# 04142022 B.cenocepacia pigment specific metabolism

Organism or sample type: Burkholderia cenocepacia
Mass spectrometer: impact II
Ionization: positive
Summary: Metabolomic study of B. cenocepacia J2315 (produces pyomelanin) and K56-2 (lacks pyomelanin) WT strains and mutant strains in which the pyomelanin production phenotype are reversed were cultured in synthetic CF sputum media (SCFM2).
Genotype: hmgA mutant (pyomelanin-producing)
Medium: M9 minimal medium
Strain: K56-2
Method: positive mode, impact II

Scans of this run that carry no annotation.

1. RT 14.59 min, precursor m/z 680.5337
• mz:353.2659 int:100
• mz:354.2695 int:20
• mz:350.2578 int:14
• mz:515.3951 int:7
• mz:350.7594 int:5
• mz:515.8976 int:5

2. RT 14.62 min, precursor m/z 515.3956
• mz:350.2570 int:100
• mz:515.3958 int:58
• mz:231.1439 int:45
• mz:350.7593 int:45
• mz:112.0279 int:40
• mz:223.0499 int:28
• mz:131.0018 int:19
• mz:387.2416 int:18
• mz:313.2053 int:14
• mz:295.1943 int:13
• mz:331.2165 int:12
• mz:95.0854 int:9
• mz:121.0327 int:9
• mz:351.2621 int:8
• mz:240.1480 int:6
• mz:296.1987 int:5
• mz:313.2722 int:4
• mz:85.1011 int:4
• mz:71.0847 int:4
• mz:83.0848 int:4
• mz:149.0132 int:4

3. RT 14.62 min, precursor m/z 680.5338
• mz:353.2664 int:100
• mz:354.2696 int:21
• mz:350.2580 int:15
• mz:515.3959 int:7
• mz:350.7597 int:6
• mz:515.8973 int:4

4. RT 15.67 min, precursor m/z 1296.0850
• mz:659.2866 int:100
• mz:660.2897 int:36
• mz:1296.0857 int:29
• mz:977.9363 int:14
• mz:977.4347 int:14
• mz:978.4374 int:9
• mz:661.2932 int:7

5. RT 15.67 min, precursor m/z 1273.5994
• mz:637.3049 int:100
• mz:1273.6007 int:53
• mz:581.2424 int:40
• mz:638.3083 int:33
• mz:582.2463 int:11
• mz:639.3110 int:7

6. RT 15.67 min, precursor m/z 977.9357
• mz:659.2866 int:100
• mz:977.9344 int:90
• mz:660.2906 int:36
• mz:661.2920 int:8
• mz:974.9274 int:6

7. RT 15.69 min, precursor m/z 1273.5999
• mz:637.3052 int:100
• mz:1273.6022 int:44
• mz:638.3088 int:34
• mz:581.2426 int:14
• mz:639.3119 int:6

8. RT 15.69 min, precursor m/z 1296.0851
• mz:659.2870 int:100
• mz:660.2906 int:34
• mz:1296.0845 int:29
• mz:977.4357 int:14
• mz:977.9374 int:14
• mz:978.4387 int:8
• mz:661.2935 int:7

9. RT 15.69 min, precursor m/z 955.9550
• mz:637.3047 int:100
• mz:638.3090 int:35
• mz:581.2426 int:27
• mz:582.2464 int:9
• mz:639.3116 int:7

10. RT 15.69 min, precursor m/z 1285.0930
• mz:637.3055 int:100
• mz:659.2866 int:83
• mz:1273.6010 int:51
• mz:1274.6040 int:35
• mz:638.3079 int:34
• mz:660.2914 int:30
• mz:1285.0950 int:27
• mz:966.9459 int:16
• mz:1275.6091 int:14
• mz:966.4429 int:13
• mz:581.2411 int:10
• mz:967.4446 int:8
• mz:639.3106 int:7
• mz:661.2926 int:6

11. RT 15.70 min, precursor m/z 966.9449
• mz:637.3060 int:100
• mz:659.2873 int:90
• mz:966.9466 int:85
• mz:638.3097 int:36
• mz:581.2433 int:33
• mz:660.2915 int:31
• mz:582.2487 int:11
• mz:661.2944 int:8
• mz:639.3111 int:7

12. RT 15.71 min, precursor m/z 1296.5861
• mz:659.2871 int:100
• mz:1296.5884 int:35
• mz:660.2904 int:33
• mz:977.9372 int:13
• mz:977.4346 int:12
• mz:661.2933 int:7
• mz:978.4398 int:7

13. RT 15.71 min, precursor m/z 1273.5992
• mz:637.3047 int:100
• mz:1273.6001 int:54
• mz:638.3080 int:34
• mz:581.2421 int:15
• mz:639.3118 int:7

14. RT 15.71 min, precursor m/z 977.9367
• mz:659.2866 int:100
• mz:977.9371 int:86
• mz:660.2891 int:36
• mz:661.2936 int:7
• mz:974.9283 int:5

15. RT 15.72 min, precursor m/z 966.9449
• mz:637.3046 int:100
• mz:659.2860 int:95
• mz:966.9476 int:82
• mz:638.3095 int:40
• mz:660.2902 int:36
• mz:581.2426 int:32
• mz:582.2472 int:11
• mz:661.2950 int:10
• mz:639.3084 int:9

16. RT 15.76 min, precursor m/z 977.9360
• mz:659.2863 int:100
• mz:977.9355 int:85
• mz:660.2903 int:35
• mz:661.2904 int:8

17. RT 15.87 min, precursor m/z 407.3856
• mz:407.3859 int:100
• mz:351.3228 int:35
• mz:295.2614 int:16
• mz:352.3252 int:6
• mz:197.1770 int:4

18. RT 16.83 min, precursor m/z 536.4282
• mz:536.4275 int:100
• mz:489.4277 int:32
• mz:419.3498 int:10
• mz:347.2906 int:10
• mz:324.2273 int:10
• mz:415.3571 int:10
• mz:291.2290 int:9
• mz:490.4305 int:8
• mz:292.2356 int:8
• mz:277.2145 int:7
• mz:319.2617 int:7
• mz:375.3214 int:5
• mz:433.3671 int:5

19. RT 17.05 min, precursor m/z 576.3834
• mz:576.3829 int:100

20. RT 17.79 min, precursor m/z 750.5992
• mz:413.2666 int:100
• mz:414.2695 int:23
• mz:301.1415 int:14

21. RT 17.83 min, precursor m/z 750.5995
• mz:413.2658 int:100
• mz:414.2692 int:24
• mz:301.1411 int:15

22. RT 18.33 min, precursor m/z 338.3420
• mz:88.0755 int:100
• mz:338.3422 int:10

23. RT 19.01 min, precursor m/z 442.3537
• mz:91.0540 int:100
• mz:442.3528 int:49
• mz:350.2915 int:9
• mz:92.0574 int:8

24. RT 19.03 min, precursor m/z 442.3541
• mz:91.0537 int:100
• mz:442.3531 int:53
• mz:350.2902 int:8
• mz:92.0572 int:5

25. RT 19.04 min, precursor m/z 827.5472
• mz:827.5455 int:100
• mz:315.1046 int:19
• mz:333.1173 int:4
• mz:316.1078 int:4

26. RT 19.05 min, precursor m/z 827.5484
• mz:827.5488 int:100
• mz:315.1055 int:25
• mz:333.1156 int:5
• mz:316.1090 int:3
• mz:587.3416 int:3
• mz:295.2276 int:2

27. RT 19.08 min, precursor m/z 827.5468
• mz:827.5486 int:100
• mz:315.1060 int:18
• mz:295.2265 int:3

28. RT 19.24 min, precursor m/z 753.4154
• mz:753.4175 int:100
• mz:195.0032 int:2
• mz:226.9521 int:1

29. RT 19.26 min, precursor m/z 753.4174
• mz:753.4175 int:100
• mz:226.9531 int:3
• mz:195.0041 int:2
• mz:90.9769 int:1

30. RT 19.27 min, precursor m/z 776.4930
• mz:119.0854 int:100
• mz:776.4930 int:29
• mz:731.4355 int:10
• mz:111.0440 int:9
• mz:133.0648 int:8
• mz:120.0890 int:7
• mz:129.0546 int:5
• mz:135.0796 int:4
• mz:91.0543 int:4

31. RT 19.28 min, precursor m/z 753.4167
• mz:753.4199 int:100
• mz:195.0037 int:5
• mz:226.9529 int:4
• mz:101.0702 int:3

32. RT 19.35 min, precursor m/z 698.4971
• mz:119.0857 int:100
• mz:698.4990 int:26
• mz:653.4417 int:10
• mz:129.0547 int:7
• mz:120.0894 int:7
• mz:135.0808 int:5
• mz:111.0442 int:5

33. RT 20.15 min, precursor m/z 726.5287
• mz:119.0855 int:100
• mz:726.5278 int:25
• mz:681.4710 int:8
• mz:120.0886 int:7
• mz:129.0549 int:6

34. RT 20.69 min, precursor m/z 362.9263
• mz:226.9513 int:100
• mz:362.9267 int:45
• mz:294.9396 int:21
• mz:217.1051 int:11
• mz:336.9266 int:8
• mz:158.9640 int:7
• mz:301.1411 int:6
• mz:261.1303 int:6
• mz:305.1562 int:5
• mz:247.1665 int:5
• mz:90.9765 int:4
• mz:185.1149 int:4
• mz:349.1863 int:4

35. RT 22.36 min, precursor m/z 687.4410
• mz:685.4335 int:100
• mz:687.4412 int:16

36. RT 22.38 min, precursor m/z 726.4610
• mz:685.4344 int:100
• mz:686.4377 int:42
• mz:687.4418 int:12
• mz:413.2754 int:5

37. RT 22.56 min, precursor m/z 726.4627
• mz:685.4349 int:100
• mz:686.4383 int:42
• mz:413.2746 int:16
• mz:687.4410 int:6
• mz:414.2759 int:4
• mz:120.9664 int:4

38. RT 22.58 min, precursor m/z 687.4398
• mz:685.4351 int:100
• mz:687.4416 int:14

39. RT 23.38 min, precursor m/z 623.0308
• mz:623.0310 int:100
• mz:540.0065 int:63
• mz:477.9946 int:34
• mz:393.9698 int:34
• mz:558.0173 int:29
• mz:413.9773 int:23
• mz:475.9949 int:21
• mz:455.9910 int:20
• mz:415.9713 int:16
• mz:289.9417 int:16

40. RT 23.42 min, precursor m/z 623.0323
• mz:623.0322 int:100
• mz:540.0059 int:69
• mz:393.9720 int:39
• mz:475.9978 int:33
• mz:477.9926 int:29
• mz:455.9856 int:27
• mz:558.0208 int:25
• mz:351.9656 int:23
• mz:331.9530 int:22
• mz:413.9767 int:21

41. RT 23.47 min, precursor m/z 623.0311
• mz:623.0316 int:100
• mz:540.0048 int:83
• mz:393.9692 int:40
• mz:477.9910 int:35
• mz:475.9967 int:29
• mz:558.0135 int:26
• mz:413.9770 int:26
• mz:331.9541 int:24
• mz:455.9850 int:23
• mz:289.9435 int:21
• mz:290.9281 int:18
• mz:125.9913 int:14

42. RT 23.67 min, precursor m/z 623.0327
• mz:623.0309 int:100
• mz:540.0086 int:81
• mz:393.9699 int:41
• mz:477.9900 int:37
• mz:415.9727 int:29
• mz:413.9777 int:25
• mz:331.9532 int:24
• mz:455.9879 int:24
• mz:475.9937 int:24
• mz:558.0185 int:23
• mz:289.9440 int:15
• mz:274.9341 int:13
• mz:125.9913 int:12

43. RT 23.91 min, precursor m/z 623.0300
• mz:623.0334 int:100
• mz:540.0062 int:76
• mz:477.9894 int:49
• mz:558.0159 int:32
• mz:475.9944 int:32
• mz:393.9711 int:30
• mz:331.9543 int:30
• mz:455.9877 int:27
• mz:415.9720 int:22
• mz:413.9771 int:21
• mz:351.9615 int:13
• mz:353.9545 int:12
• mz:269.9392 int:11
• mz:291.9377 int:11
• mz:125.9921 int:10

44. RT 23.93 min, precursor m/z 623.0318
• mz:623.0326 int:100
• mz:540.0077 int:73
• mz:477.9895 int:34
• mz:393.9718 int:32
• mz:475.9935 int:31
• mz:455.9881 int:27
• mz:413.9768 int:25
• mz:558.0176 int:21
• mz:331.9561 int:20
• mz:351.9607 int:17
• mz:289.9434 int:16

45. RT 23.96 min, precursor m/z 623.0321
• mz:623.0323 int:100
• mz:540.0074 int:80
• mz:477.9916 int:36
• mz:558.0159 int:30
• mz:475.9945 int:30
• mz:393.9728 int:30
• mz:455.9872 int:29
• mz:331.9538 int:24
• mz:351.9584 int:21
• mz:413.9771 int:19
